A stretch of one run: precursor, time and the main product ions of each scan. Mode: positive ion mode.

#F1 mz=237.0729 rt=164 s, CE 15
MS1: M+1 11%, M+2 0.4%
m/z & abundance \\
112.006 & 615 \\
117.016 & 1000 \\
119.001 & 677 \\
132.092 & 723 \\
147.102 & 785 \\
153.091 & 969 \\
175.970 & 877 \\
177.853 & 923 \\
178.076 & 846 \\
182.870 & 600 \\
185.185 & 954 \\
187.816 & 723 \\
193.213 & 923 \\
210.861 & 738 \\

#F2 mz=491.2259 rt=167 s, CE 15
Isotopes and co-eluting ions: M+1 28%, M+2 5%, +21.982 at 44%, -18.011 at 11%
m/z & abundance \\
109.038 & 195 \\
110.072 & 316 \\
163.007 & 247 \\
178.139 & 182 \\
249.812 & 308 \\
256.040 & 186 \\
287.057 & 338 \\
305.123 & 199 \\
315.172 & 217 \\
317.146 & 256 \\
330.102 & 1000 \\
332.089 & 191 \\
363.176 & 204 \\
410.657 & 238 \\

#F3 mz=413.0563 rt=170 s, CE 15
m/z & abundance \\
209.047 & 249 \\
210.050 & 45 \\
246.012 & 176 \\
263.040 & 132 \\
287.057 & 130 \\
288.063 & 49 \\
289.056 & 1000 \\
290.059 & 283 \\
315.070 & 95 \\
330.100 & 104 \\
331.102 & 56 \\
332.098 & 874 \\
333.101 & 395 \\
413.058 & 45 \\

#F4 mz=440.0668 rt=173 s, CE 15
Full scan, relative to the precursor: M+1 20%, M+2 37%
m/z & abundance \\
214.005 & 53 \\
242.001 & 59 \\
245.047 & 111 \\
273.043 & 282 \\
275.039 & 78 \\
291.053 & 110 \\
317.068 & 560 \\
318.071 & 106 \\
319.066 & 175 \\
360.110 & 1000 \\
361.113 & 218 \\
362.108 & 343 \\
363.111 & 57 \\
440.066 & 80 \\

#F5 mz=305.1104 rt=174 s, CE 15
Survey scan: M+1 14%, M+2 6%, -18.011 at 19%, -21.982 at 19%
m/z & abundance \\
105.071 & 145 \\
147.013 & 248 \\
147.984 & 372 \\
160.995 & 96 \\
163.008 & 412 \\
173.031 & 128 \\
175.077 & 112 \\
180.070 & 1000 \\
198.080 & 133 \\
224.059 & 501 \\
225.062 & 137 \\
226.968 & 247 \\
248.795 & 98 \\
305.110 & 89 \\

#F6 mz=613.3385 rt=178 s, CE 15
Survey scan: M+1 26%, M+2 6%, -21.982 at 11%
m/z & abundance \\
613.339 & 1000 \\

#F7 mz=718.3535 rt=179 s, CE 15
m/z & abundance \\
359.125 & 778 \\
424.487 & 815 \\
559.631 & 703 \\
569.980 & 1000 \\
592.149 & 753 \\
602.361 & 753 \\
630.665 & 753 \\
645.291 & 926 \\
650.136 & 778 \\
669.626 & 729 \\
679.899 & 753 \\
711.609 & 753 \\
716.676 & 790 \\
718.357 & 762 \\

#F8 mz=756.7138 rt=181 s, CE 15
m/z & abundance \\
127.087 & 259 \\
136.077 & 284 \\
145.063 & 342 \\
185.165 & 620 \\
679.854 & 463 \\
680.330 & 252 \\
680.357 & 291 \\
686.328 & 385 \\
744.708 & 249 \\
745.036 & 250 \\
751.037 & 526 \\
751.384 & 678 \\
751.714 & 321 \\
756.713 & 1000 \\

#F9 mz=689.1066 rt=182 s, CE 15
m/z & abundance \\
120.081 & 832 \\
213.087 & 391 \\
615.807 & 396 \\
627.812 & 502 \\
661.064 & 574 \\
669.298 & 431 \\
675.809 & 442 \\
680.505 & 406 \\
683.714 & 1000 \\
683.909 & 456 \\
684.318 & 501 \\
685.505 & 396 \\
685.706 & 614 \\
689.098 & 497 \\

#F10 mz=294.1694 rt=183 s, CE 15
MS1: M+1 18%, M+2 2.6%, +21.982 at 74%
m/z & abundance \\
106.066 & 223 \\
131.049 & 343 \\
132.999 & 131 \\
135.070 & 168 \\
136.075 & 147 \\
146.060 & 193 \\
157.049 & 145 \\
162.056 & 137 \\
164.026 & 1000 \\
166.006 & 201 \\
191.037 & 373 \\
192.022 & 603 \\
193.057 & 156 \\
211.063 & 377 \\

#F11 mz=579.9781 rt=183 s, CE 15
m/z & abundance \\
120.082 & 524 \\
129.105 & 1000 \\
175.123 & 505 \\
197.166 & 454 \\
226.154 & 473 \\
239.151 & 492 \\
257.065 & 442 \\
355.156 & 770 \\
403.208 & 473 \\
435.277 & 591 \\
436.273 & 631 \\
462.212 & 928 \\
500.601 & 473 \\
579.985 & 942 \\

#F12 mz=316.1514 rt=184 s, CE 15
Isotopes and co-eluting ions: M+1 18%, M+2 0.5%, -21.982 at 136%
m/z & abundance \\
129.107 & 867 \\
143.088 & 704 \\
149.022 & 439 \\
153.053 & 490 \\
158.029 & 467 \\
158.062 & 663 \\
171.119 & 418 \\
187.089 & 500 \\
209.047 & 1000 \\
211.075 & 479 \\
215.915 & 653 \\
267.175 & 541 \\
298.072 & 459 \\
300.121 & 521 \\

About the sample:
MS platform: Waters SYNAPT G2-S
